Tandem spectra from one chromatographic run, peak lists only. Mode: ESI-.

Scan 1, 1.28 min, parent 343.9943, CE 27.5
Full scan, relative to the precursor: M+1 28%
Top (70-100%) | 300.0056
High (30-70%) | 343.9943; 256.0153
Mid (10-30%) | 227.9853; 91.9742; 158.9640; 245.9965; 103.9216; 104.9292; 96.8605

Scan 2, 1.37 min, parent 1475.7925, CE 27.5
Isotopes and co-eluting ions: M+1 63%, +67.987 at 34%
Top (70-100%) | 711.2849; 860.2594; 592.5756; 605.9614; 609.3810; 148.0656; 347.7756; 140.8159

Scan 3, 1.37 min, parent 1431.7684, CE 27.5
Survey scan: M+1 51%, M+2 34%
Top (70-100%) | 487.8822; 296.7314; 299.0790; 155.2393; 134.2302

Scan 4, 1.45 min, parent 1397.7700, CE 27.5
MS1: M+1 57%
Top (70-100%) | 304.8380; 806.1701; 111.9267; 218.1477; 233.9738

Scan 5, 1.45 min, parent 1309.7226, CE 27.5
Top (70-100%) | 91.9754
High (30-70%) | 498.2035; 372.6925; 292.8090; 198.2379; 168.8693

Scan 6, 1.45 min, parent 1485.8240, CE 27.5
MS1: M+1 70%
Top (70-100%) | 784.3953; 635.2532; 589.2480; 1297.7378; 430.9919
High (30-70%) | 159.8603

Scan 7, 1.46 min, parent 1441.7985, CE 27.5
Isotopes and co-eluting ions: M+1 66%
Top (70-100%) | 1305.2363; 418.7676; 352.0687; 169.0239; 150.0773

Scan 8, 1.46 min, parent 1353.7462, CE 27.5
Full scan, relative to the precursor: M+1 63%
Top (70-100%) | 236.7541; 282.7594; 1212.7566; 290.1046; 454.3988; 581.5538; 253.7651

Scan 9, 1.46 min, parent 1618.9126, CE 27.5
Top (70-100%) | 1395.7094; 575.3708; 775.3782; 377.8020
High (30-70%) | 275.6547; 208.0033; 138.1166; 165.3732; 160.2846; 139.7341

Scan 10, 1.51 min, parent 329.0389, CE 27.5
Top (70-100%) | 301.0354; 311.0199
High (30-70%) | 214.0040
Mid (10-30%) | 283.0249; 285.0409; 241.0605
Low (0-10%) | 199.1347; 267.0302; 201.1141; 257.0455

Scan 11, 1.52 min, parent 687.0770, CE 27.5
Top (70-100%) | 313.0649
High (30-70%) | 335.0480; 291.0578
Mid (10-30%) | 269.0744; 647.0127; 91.9733; 223.2692; 452.9654; 97.8956; 150.0199

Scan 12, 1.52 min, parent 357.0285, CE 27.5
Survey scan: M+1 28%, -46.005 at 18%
Top (70-100%) | 357.0293
Low (0-10%) | 245.0518; 329.0347; 289.0414; 285.0430; 91.9762; 273.9913; 266.9969; 286.9603; 230.0029

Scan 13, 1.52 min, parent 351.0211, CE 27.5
Top (70-100%) | 307.0311; 269.9905
High (30-70%) | 305.0061
Mid (10-30%) | 323.0164; 325.0326; 267.9755; 243.0307; 209.0550; 297.0003; 154.0135

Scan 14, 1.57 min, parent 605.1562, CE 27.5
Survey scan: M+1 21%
Top (70-100%) | 91.9742
High (30-70%) | 91.9795; 298.2376; 481.3661
Mid (10-30%) | 136.0823; 71.8846; 57.0460

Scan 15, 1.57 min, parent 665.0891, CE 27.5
Top (70-100%) | 291.0843
High (30-70%) | 313.0647; 91.9721; 91.9778; 373.0034; 329.0400; 273.0727
Mid (10-30%) | 95.9335; 252.7247; 166.9931

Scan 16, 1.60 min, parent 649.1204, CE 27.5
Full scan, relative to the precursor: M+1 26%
Top (70-100%) | 313.0653; 357.0293
Mid (10-30%) | 291.0862; 91.9758; 498.4767; 190.9471; 382.1574; 118.0781

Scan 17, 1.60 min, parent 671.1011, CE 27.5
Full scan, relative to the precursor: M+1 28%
Top (70-100%) | 91.9776
High (30-70%) | 313.0670; 335.0450; 91.9720
Mid (10-30%) | 121.1546; 133.8487

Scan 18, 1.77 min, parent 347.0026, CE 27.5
Top (70-100%) | 328.9931; 257.0083
High (30-70%) | 347.0025
Mid (10-30%) | 235.8101; 176.1237

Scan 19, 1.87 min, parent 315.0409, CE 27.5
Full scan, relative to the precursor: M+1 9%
Top (70-100%) | 315.0419
Mid (10-30%) | 271.0518
Low (0-10%) | 289.0628; 199.0315; 227.0630; 91.9765; 229.0413

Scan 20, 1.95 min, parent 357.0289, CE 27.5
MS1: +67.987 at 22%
Top (70-100%) | 357.0294
Low (0-10%) | 285.0432; 289.0402; 245.0518; 263.0619; 137.8943; 91.9732; 77.8798; 100.0102

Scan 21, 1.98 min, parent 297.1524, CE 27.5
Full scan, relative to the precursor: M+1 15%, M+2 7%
Top (70-100%) | 297.1531
Low (0-10%) | 183.0130

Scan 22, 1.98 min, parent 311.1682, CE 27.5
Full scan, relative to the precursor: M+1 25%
Top (70-100%) | 311.1688
Low (0-10%) | 293.2126; 91.9744; 139.1139; 171.1027; 251.8016

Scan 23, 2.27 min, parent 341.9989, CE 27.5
Top (70-100%) | 298.0090
High (30-70%) | 341.9995; 91.9755; 254.0198
Mid (10-30%) | 156.9674; 316.8846; 102.9338; 82.0640

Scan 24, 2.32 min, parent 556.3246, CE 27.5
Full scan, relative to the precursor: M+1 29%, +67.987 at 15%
Top (70-100%) | 89.0251
Mid (10-30%) | 227.2027; 271.2288
Low (0-10%) | 452.2768; 91.9728; 91.9783; 262.8814; 542.9838; 463.0694; 97.9911

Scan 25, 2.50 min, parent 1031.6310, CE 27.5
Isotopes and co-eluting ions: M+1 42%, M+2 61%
Top (70-100%) | 478.2941; 253.2185
High (30-70%) | 91.9740
Mid (10-30%) | 279.2323; 541.4429; 101.8667; 349.1663; 217.1516; 125.9546

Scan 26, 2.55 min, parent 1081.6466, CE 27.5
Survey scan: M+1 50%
Top (70-100%) | 303.2330; 528.3113; 253.2180; 478.2916
Mid (10-30%) | 91.9728; 91.9778; 224.0696; 534.3958; 163.2101; 294.7593

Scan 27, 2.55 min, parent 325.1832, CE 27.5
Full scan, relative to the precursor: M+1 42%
Top (70-100%) | 325.1844
Low (0-10%) | 183.0125; 91.9749

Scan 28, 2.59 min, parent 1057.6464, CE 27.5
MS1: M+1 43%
Top (70-100%) | 279.2330; 478.2932; 253.2175
High (30-70%) | 504.3098
Mid (10-30%) | 91.9785; 91.9730; 224.0710
Low (0-10%) | 336.7685; 491.5204; 624.9595

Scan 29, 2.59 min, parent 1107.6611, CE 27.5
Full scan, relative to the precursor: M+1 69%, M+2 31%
Top (70-100%) | 279.2331; 303.2332; 504.3100; 528.3099
Mid (10-30%) | 224.0699
Low (0-10%) | 242.0805; 259.2435; 91.9727; 528.3931; 91.9790

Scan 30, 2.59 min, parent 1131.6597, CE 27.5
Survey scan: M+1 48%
Top (70-100%) | 303.2334; 528.3102
Mid (10-30%) | 224.0703; 279.2328; 552.3091; 504.3113
Low (0-10%) | 259.2434; 327.2346; 750.4283; 91.9771

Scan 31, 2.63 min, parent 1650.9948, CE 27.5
Top (70-100%) | 528.3098; 279.2339
High (30-70%) | 504.3086; 1475.3922; 713.0870; 1487.5374; 273.5189; 274.0965; 225.4393
Mid (10-30%) | 191.1967

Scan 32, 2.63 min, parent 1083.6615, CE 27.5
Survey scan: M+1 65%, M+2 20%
Top (70-100%) | 279.2331; 504.3100
Low (0-10%) | 224.0700; 242.0805

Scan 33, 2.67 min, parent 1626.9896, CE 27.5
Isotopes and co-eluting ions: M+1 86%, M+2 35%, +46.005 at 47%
Top (70-100%) | 504.3108; 279.2332
High (30-70%) | 528.3101; 303.2332
Mid (10-30%) | 224.0705
Low (0-10%) | 1554.7767; 664.2600; 343.4993; 514.8137; 300.6899

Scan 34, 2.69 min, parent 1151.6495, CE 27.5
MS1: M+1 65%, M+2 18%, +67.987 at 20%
Top (70-100%) | 112.9872
Mid (10-30%) | 279.2326; 504.3096
Low (0-10%) | 91.9734; 1049.1597; 89.0255; 557.2296; 595.9967; 427.9074; 365.9889

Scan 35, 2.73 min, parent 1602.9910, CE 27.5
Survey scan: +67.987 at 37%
Top (70-100%) | 504.3105; 279.2332
High (30-70%) | 505.3124
Mid (10-30%) | 280.2370
Low (0-10%) | 224.0715; 587.6944; 255.0931; 346.5800; 665.1129; 242.0802

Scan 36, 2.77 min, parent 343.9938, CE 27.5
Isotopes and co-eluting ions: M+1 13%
Top (70-100%) | 300.0050
High (30-70%) | 343.9953; 256.0158
Mid (10-30%) | 103.9217; 227.9847; 245.9948; 91.9745; 158.9635
Low (0-10%) | 104.9291; 212.0267

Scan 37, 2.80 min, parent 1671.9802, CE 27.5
Top (70-100%) | 1418.4886; 765.3807
High (30-70%) | 283.1854; 478.8890; 311.4234; 288.0980; 230.4896; 302.9028; 220.1415; 189.1994

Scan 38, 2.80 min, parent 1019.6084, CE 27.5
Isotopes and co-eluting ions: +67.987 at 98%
Top (70-100%) | 91.9733
High (30-70%) | 91.9796
Mid (10-30%) | 303.2314; 927.0161; 895.1307; 543.7115; 397.7043; 376.0885; 86.9865; 241.8796

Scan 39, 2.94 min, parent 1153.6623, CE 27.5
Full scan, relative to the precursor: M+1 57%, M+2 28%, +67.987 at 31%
Top (70-100%) | 112.9871
High (30-70%) | 91.9746
Mid (10-30%) | 1067.4114; 649.5577; 390.7599; 387.8911

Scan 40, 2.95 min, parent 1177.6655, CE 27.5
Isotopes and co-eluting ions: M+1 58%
Top (70-100%) | 91.9759
High (30-70%) | 112.9872
Mid (10-30%) | 617.3301; 431.9984; 167.9772; 203.9023; 168.0663; 122.1124

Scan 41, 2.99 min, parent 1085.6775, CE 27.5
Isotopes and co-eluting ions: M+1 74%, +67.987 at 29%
Top (70-100%) | 255.2338; 305.2486
High (30-70%) | 530.3260; 480.3114
Low (0-10%) | 281.2495; 504.3084; 224.0698; 91.9771; 108.9995; 255.2586

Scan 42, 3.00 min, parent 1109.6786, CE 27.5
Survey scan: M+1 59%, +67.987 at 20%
Top (70-100%) | 255.2327; 91.9744
High (30-70%) | 329.2485; 480.3076; 554.3255
Mid (10-30%) | 689.9460; 203.0212; 351.3011; 112.9997; 91.9079

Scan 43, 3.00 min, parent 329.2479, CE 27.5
Top (70-100%) | 301.0360
High (30-70%) | 231.0131; 155.0156; 311.0193; 175.0218; 309.0410; 329.2446; 91.9766; 96.9937; 205.9374

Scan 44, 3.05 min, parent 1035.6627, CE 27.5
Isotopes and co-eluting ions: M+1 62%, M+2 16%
Top (70-100%) | 480.3099; 255.2333
Low (0-10%) | 224.0701; 242.0807; 91.9759

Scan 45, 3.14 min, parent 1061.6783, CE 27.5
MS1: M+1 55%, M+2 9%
Top (70-100%) | 281.2488
High (30-70%) | 480.3099; 255.2333; 506.3257
Low (0-10%) | 224.0697; 242.0806; 91.9750; 255.2058; 480.3811; 255.2610

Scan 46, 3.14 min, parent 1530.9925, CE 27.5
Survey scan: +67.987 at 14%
Top (70-100%) | 480.3100; 255.2333
High (30-70%) | 481.3139
Mid (10-30%) | 256.2366
Low (0-10%) | 224.0703; 480.3800; 255.2057; 242.0810; 540.3265; 295.9662

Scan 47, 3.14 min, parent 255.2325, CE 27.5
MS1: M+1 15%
Top (70-100%) | 255.2335
Low (0-10%) | 91.9773

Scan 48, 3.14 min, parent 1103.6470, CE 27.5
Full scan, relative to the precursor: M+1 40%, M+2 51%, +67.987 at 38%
Top (70-100%) | 112.9872
Mid (10-30%) | 480.3094; 255.2336
Low (0-10%) | 91.9753; 635.1712; 1097.9274; 142.9195; 247.0195; 206.8443

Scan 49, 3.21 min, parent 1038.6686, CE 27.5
Top (70-100%) | 91.9743; 255.2335
High (30-70%) | 777.5466; 482.3154; 855.0283; 71.9606; 174.1121; 151.1750; 73.1068

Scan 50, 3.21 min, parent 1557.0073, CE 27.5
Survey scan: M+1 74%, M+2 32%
Top (70-100%) | 480.3098; 255.2333
High (30-70%) | 506.3249; 281.2487
Low (0-10%) | 224.0701; 1302.5029; 378.5574; 207.5346; 115.5224

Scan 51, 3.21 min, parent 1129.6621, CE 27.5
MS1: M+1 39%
Top (70-100%) | 112.9871
High (30-70%) | 91.9756
Low (0-10%) | 281.2481; 519.8900; 480.3087; 352.7962; 369.0704; 587.6270; 307.8652; 325.2196

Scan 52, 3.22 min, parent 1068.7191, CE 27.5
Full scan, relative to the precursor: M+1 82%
Top (70-100%) | 480.3102; 513.3695; 255.2332; 288.2927
Mid (10-30%) | 224.0702; 91.9745
Low (0-10%) | 854.2481; 401.8933; 537.9213; 155.1131

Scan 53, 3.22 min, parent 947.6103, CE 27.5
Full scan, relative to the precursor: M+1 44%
Top (70-100%) | 255.2334
High (30-70%) | 452.2787
Low (0-10%) | 91.9781; 91.9722; 196.0389; 158.0709; 255.2065; 315.8854; 561.2660; 143.0373

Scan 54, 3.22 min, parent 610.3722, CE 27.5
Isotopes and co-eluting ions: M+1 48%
Top (70-100%) | 89.0251
Mid (10-30%) | 281.2484
Low (0-10%) | 91.9779; 506.3265; 91.9714; 224.0706

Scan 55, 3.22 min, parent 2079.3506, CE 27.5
Top (70-100%) | 506.3263; 480.3096
High (30-70%) | 281.2489; 255.2332
Mid (10-30%) | 481.3141; 507.3293; 931.9249; 1802.3221; 1629.1594; 224.0724

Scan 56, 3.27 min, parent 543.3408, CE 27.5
Top (70-100%) | 288.2927
Low (0-10%) | 543.3430; 256.2368; 91.9720; 152.9973; 91.9775; 483.3207; 254.0437; 117.8547; 257.2422

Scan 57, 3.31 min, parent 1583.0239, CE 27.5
Top (70-100%) | 506.3253; 281.2484
High (30-70%) | 480.3119
Mid (10-30%) | 255.2325
Low (0-10%) | 686.3124; 449.3684; 366.1347; 393.4188; 211.5691; 139.6919

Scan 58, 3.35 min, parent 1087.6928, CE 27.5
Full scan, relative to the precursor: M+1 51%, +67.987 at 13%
Top (70-100%) | 506.3255; 281.2487
Low (0-10%) | 224.0698; 242.0804; 91.9750; 168.0441

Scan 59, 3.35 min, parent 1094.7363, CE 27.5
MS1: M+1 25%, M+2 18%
Top (70-100%) | 506.3270; 288.2925; 281.2484; 513.3690
Mid (10-30%) | 224.0697; 91.9745
Low (0-10%) | 306.2319; 962.7489; 151.1317; 76.0384

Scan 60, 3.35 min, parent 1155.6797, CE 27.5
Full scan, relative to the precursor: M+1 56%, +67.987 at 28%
Top (70-100%) | 112.9871
Mid (10-30%) | 506.3244; 281.2479; 91.9776
Low (0-10%) | 91.9714; 1100.7924; 1087.8186; 383.2083; 130.9620; 95.0851

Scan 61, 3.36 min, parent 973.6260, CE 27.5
Top (70-100%) | 255.2337
High (30-70%) | 452.2787; 91.9748; 281.2498
Mid (10-30%) | 478.2982; 699.2024; 196.0381; 383.7228

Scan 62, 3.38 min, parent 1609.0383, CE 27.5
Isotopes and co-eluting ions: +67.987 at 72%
Top (70-100%) | 506.3257
High (30-70%) | 281.2490; 507.3285
Mid (10-30%) | 282.2488
Low (0-10%) | 698.2319; 681.6799; 698.0939; 653.6480; 555.7018; 546.6672

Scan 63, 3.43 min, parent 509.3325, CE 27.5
Top (70-100%) | 282.2514; 284.2587
High (30-70%) | 283.2553; 91.9776; 281.2492
Mid (10-30%) | 91.9726; 334.2318; 149.0225; 57.0370

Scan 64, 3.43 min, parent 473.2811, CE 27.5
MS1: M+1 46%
Top (70-100%) | 473.2830
Low (0-10%) | 91.9762; 145.8381; 104.0594; 70.9160; 67.9857; 63.0882

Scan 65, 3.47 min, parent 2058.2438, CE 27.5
Top (70-100%) | 286.5441; 478.0729; 442.9237; 579.5126; 497.1281
High (30-70%) | 253.4316

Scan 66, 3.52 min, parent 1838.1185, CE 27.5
Top (70-100%) | 1346.6631; 1416.1200; 1160.5150
High (30-70%) | 525.2092; 274.8799; 193.4496; 165.7048; 215.4799; 146.3503; 146.5051

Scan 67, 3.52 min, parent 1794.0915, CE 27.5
Top (70-100%) | 503.4842; 808.2664; 604.6902
High (30-70%) | 362.3526; 347.1165; 184.6783; 174.8350

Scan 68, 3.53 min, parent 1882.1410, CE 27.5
Top (70-100%) | 804.7734; 1459.2838; 838.3255; 484.1035; 681.6986; 467.2480; 668.6396; 629.4830; 382.7408
High (30-70%) | 293.9794

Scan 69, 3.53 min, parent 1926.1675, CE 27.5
Top (70-100%) | 1779.6454; 757.7397; 1705.8109; 1208.3802; 1370.7755; 926.8148
High (30-70%) | 209.1758; 176.0634

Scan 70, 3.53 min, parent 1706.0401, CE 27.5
Top (70-100%) | 422.1377; 765.9717; 369.2327; 341.9375; 203.4095
High (30-70%) | 193.6392; 148.1271; 117.5320; 136.2225; 121.3487

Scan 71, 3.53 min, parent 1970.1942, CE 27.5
Top (70-100%) | 1845.9156; 936.7572; 1430.7261
High (30-70%) | 667.8202; 371.5359; 309.7742; 196.1691; 195.4562

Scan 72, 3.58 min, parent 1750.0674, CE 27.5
Top (70-100%) | 414.3336; 343.2910; 401.4505; 222.5686; 279.6040
High (30-70%) | 163.1958; 162.8579; 155.7014

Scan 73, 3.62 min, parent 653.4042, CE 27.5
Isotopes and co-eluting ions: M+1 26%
Top (70-100%) | 653.4023; 91.9760
High (30-70%) | 257.1553
Mid (10-30%) | 453.1013; 467.1597; 154.8309

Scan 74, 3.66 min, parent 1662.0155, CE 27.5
Top (70-100%) | 1328.6849; 779.3875; 1304.5537; 1040.5048; 524.4755
High (30-70%) | 204.5922; 206.9296

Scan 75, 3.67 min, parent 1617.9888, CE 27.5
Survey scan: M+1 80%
Top (70-100%) | 1373.4907; 360.4807
High (30-70%) | 362.1616; 227.2051; 128.8666; 206.2357; 200.5156; 131.6481

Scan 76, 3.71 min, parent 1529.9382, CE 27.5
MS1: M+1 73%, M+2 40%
Top (70-100%) | 1074.3998; 164.6331; 861.5143; 853.5552; 147.7663

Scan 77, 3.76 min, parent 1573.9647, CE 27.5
Top (70-100%) | 818.6286; 988.9041; 854.0300; 573.5624; 336.0457
High (30-70%) | 362.2148; 203.3656; 199.9305; 164.0099; 137.2962

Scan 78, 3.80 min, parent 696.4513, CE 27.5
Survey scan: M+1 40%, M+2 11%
Top (70-100%) | 696.4516
Low (0-10%) | 91.9738; 91.9794; 496.2729; 525.6375; 168.0627; 223.1487; 148.1746

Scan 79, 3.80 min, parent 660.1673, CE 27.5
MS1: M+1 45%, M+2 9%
Top (70-100%) | 602.1644
High (30-70%) | 570.1740; 91.9777
Mid (10-30%) | 91.9726; 289.1585; 526.1786; 262.9634; 128.9097

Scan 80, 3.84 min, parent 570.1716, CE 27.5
Top (70-100%) | 284.2679; 283.2645; 285.2709
Mid (10-30%) | 510.3470
Low (0-10%) | 509.3448; 242.0803; 508.3410; 152.9968; 243.0827; 91.9731

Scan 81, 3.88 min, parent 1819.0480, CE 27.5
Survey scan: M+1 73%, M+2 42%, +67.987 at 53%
Top (70-100%) | 985.2990; 585.9245
High (30-70%) | 331.9583; 186.1412; 171.3803; 146.9568; 161.7911

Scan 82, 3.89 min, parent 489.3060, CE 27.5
Top (70-100%) | 283.1102
Mid (10-30%) | 91.9762
Low (0-10%) | 283.1388; 141.9431

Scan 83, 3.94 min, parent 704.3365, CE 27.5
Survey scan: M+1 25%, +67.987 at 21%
Top (70-100%) | 112.9873; 91.9759; 587.2904
High (30-70%) | 420.7493; 565.1619; 112.8795; 59.9157

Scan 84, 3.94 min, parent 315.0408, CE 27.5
Top (70-100%) | 315.0416
Low (0-10%) | 271.0531; 91.9729; 235.0320; 246.7855; 101.9904; 57.0763

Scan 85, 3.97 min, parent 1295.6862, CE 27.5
Top (70-100%) | 112.9869; 91.9777
High (30-70%) | 91.9727; 1032.9058; 505.4852; 140.1837

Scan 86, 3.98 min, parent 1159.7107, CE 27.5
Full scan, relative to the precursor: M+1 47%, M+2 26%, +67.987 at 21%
Top (70-100%) | 112.9869
Mid (10-30%) | 283.2645; 508.3424; 91.9769
Low (0-10%) | 91.9707; 1116.2983; 346.8130; 777.6624; 136.0568

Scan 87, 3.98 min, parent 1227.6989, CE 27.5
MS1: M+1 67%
Top (70-100%) | 112.9871
Mid (10-30%) | 91.9784; 91.9728
Low (0-10%) | 259.7957; 1016.9241; 411.4139; 180.9729

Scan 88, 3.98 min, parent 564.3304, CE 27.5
Top (70-100%) | 309.2803
High (30-70%) | 279.2328; 91.9729
Mid (10-30%) | 91.9779; 300.9263; 51.9484; 71.0813

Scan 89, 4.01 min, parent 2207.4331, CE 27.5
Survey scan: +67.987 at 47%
Top (70-100%) | 508.3410
High (30-70%) | 283.2647
Mid (10-30%) | 509.3443
Low (0-10%) | 1744.0312; 284.2685; 1719.8864; 379.7892; 291.9757; 398.5161; 335.7831

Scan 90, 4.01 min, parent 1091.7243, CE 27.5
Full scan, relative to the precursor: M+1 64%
Top (70-100%) | 508.3411; 283.2644
Low (0-10%) | 224.0699; 242.0802; 91.9722; 91.9788

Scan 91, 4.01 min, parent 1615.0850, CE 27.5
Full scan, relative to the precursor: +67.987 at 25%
Top (70-100%) | 508.3410
High (30-70%) | 283.2644
Low (0-10%) | 224.0705; 568.3632; 242.0797; 283.2969

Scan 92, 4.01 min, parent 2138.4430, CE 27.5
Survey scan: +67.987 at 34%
Top (70-100%) | 508.3413
High (30-70%) | 283.2644
Mid (10-30%) | 509.3454
Low (0-10%) | 284.2676; 224.0701; 568.3635; 242.0812

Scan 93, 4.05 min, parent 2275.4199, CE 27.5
Top (70-100%) | 508.3408; 283.2653
High (30-70%) | 441.5875; 358.6238; 314.2412; 278.1031
Mid (10-30%) | 194.6682; 172.8575

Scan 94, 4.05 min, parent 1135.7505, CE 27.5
Top (70-100%) | 89.0249
High (30-70%) | 508.3381
Mid (10-30%) | 91.9739; 91.9790; 283.2644; 429.4562; 484.2809; 338.7447; 244.2653; 565.8640

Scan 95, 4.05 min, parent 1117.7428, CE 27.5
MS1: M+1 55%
Top (70-100%) | 534.3566; 309.2800; 508.3409; 283.2642
Mid (10-30%) | 91.9763
Low (0-10%) | 224.0701; 686.1614; 91.0140; 129.9743; 251.0337

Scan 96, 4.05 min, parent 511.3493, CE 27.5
Top (70-100%) | 284.2680; 285.2706
High (30-70%) | 286.2734; 283.2648
Mid (10-30%) | 511.3505
Low (0-10%) | 224.0701; 284.2383; 91.9777; 225.0727; 226.0758

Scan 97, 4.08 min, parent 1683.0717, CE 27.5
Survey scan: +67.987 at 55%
Top (70-100%) | 508.3444; 283.2640
Mid (10-30%) | 868.2237; 924.9177; 1226.1757; 329.6680; 414.9543; 338.1612; 306.1314; 158.8682

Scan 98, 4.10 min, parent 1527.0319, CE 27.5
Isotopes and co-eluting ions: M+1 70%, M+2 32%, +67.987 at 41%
Top (70-100%) | 283.2645; 480.3097
Low (0-10%) | 196.0390; 622.9633; 652.7596; 1155.6925; 273.5886; 343.9960

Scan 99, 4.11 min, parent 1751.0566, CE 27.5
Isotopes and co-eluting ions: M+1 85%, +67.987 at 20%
Top (70-100%) | 508.3407
High (30-70%) | 692.5224; 1636.8341; 770.5007; 726.7774; 1497.1151; 556.8228; 205.8305; 169.1837; 215.1213

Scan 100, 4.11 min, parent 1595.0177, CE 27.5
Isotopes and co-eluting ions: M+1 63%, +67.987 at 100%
Top (70-100%) | 480.3095; 283.2644
Mid (10-30%) | 1416.0956; 1118.9353; 1307.0157; 314.3748; 183.0712
Low (0-10%) | 109.6928; 128.3672

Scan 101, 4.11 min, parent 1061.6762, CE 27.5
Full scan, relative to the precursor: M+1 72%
Top (70-100%) | 283.2642
High (30-70%) | 91.9755; 538.3144
Mid (10-30%) | 349.8791; 614.8510; 508.6760; 349.1064

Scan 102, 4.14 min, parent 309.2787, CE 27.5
Top (70-100%) | 309.2804
Mid (10-30%) | 91.9750; 288.9505

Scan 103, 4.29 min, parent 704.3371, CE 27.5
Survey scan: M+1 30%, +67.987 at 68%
Top (70-100%) | 91.9735
High (30-70%) | 91.9786; 503.5568; 333.7539; 53.9147

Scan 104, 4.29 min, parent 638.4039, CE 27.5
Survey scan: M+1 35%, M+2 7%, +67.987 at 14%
Top (70-100%) | 199.1705; 171.1404
High (30-70%) | 91.9781; 91.9723
Mid (10-30%) | 340.2464; 157.9354; 137.0346; 271.7486; 335.9718; 513.4226

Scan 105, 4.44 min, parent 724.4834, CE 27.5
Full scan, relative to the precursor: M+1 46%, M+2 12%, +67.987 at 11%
Top (70-100%) | 724.4850
Mid (10-30%) | 91.9744
Low (0-10%) | 385.0303; 383.8771; 295.9147; 465.2805; 58.0115

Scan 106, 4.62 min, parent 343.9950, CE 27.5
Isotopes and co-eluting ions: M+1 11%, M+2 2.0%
Top (70-100%) | 300.0050
High (30-70%) | 343.9946; 256.0154
Mid (10-30%) | 103.9213; 227.9842; 91.9731; 158.9638; 212.0260
Low (0-10%) | 313.9903; 274.0256

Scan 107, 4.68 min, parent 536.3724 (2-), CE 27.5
Top (70-100%) | 311.2956
Mid (10-30%) | 536.3721
Low (0-10%) | 91.9750; 224.0701; 311.2590; 1048.7936; 146.7354; 652.4926; 394.4578; 109.5149

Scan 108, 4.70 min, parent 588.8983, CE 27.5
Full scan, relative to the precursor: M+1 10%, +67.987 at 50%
Top (70-100%) | 91.9771; 319.2018
High (30-70%) | 257.7542; 155.1496

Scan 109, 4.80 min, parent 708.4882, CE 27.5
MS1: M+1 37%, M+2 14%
Top (70-100%) | 708.4886
Low (0-10%) | 91.9756; 705.9612; 57.9650; 208.7991; 255.7935; 118.9615; 168.2034; 54.0603

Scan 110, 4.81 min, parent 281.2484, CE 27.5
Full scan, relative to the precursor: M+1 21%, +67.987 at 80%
Top (70-100%) | 281.2488
Low (0-10%) | 281.1839

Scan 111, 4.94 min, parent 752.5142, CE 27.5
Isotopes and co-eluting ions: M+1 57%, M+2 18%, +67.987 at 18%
Top (70-100%) | 752.5145
Mid (10-30%) | 91.9778
Low (0-10%) | 180.2305; 453.9131; 195.9246; 260.9852; 407.7794; 267.9006; 622.3521; 445.2756

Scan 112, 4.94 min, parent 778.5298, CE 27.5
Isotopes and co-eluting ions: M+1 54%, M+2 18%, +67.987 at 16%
Top (70-100%) | 778.5367
High (30-70%) | 91.9781
Mid (10-30%) | 91.9722; 737.7620; 565.1987; 133.1585; 240.8060; 138.1820; 272.1261; 130.1341

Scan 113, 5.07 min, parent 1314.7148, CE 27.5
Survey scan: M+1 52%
Top (70-100%) | 306.0830; 91.9773
High (30-70%) | 91.9719; 492.0244; 990.3320; 967.3533; 256.8233; 732.6161; 132.9924

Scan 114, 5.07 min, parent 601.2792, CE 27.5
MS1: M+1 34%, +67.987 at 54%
Top (70-100%) | 465.3048
Low (0-10%) | 91.9754; 533.2952; 96.9610; 465.3722; 415.0687; 310.8253; 395.4175; 373.0022; 80.8700

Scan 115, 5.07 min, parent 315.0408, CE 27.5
Top (70-100%) | 315.0418
Low (0-10%) | 271.0520; 289.0625; 91.9756; 287.0638

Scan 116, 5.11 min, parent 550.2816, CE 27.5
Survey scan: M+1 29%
Top (70-100%) | 465.3043
Mid (10-30%) | 550.2812; 96.9609
Low (0-10%) | 91.9733; 91.9785; 325.3130; 61.9885; 466.3076; 237.1339; 340.3951

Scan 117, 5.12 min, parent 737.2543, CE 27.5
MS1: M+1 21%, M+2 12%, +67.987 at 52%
Top (70-100%) | 465.3042
Mid (10-30%) | 533.2915
Low (0-10%) | 91.9733; 112.9874; 91.9787; 465.2364; 396.9370

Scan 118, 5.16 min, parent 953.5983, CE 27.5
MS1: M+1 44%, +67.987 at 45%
Top (70-100%) | 91.9754; 465.3031
High (30-70%) | 953.5983
Mid (10-30%) | 943.1002; 138.0550; 110.0453; 84.9188; 70.9059; 152.1157

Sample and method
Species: Mus musculus
Mass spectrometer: Thermo Q Exactive Orbitrap
Study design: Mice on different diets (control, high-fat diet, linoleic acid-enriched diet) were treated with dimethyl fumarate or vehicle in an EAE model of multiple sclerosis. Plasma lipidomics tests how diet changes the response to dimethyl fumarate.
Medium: linoleic acid-enriched diet
Treatment: vehicle
Material: blood plasma
Sample: sample source: Plasma; chromatography: Reversed phase; Thermo Acclaim C30 (150 x 2.1mm,3um)
Title: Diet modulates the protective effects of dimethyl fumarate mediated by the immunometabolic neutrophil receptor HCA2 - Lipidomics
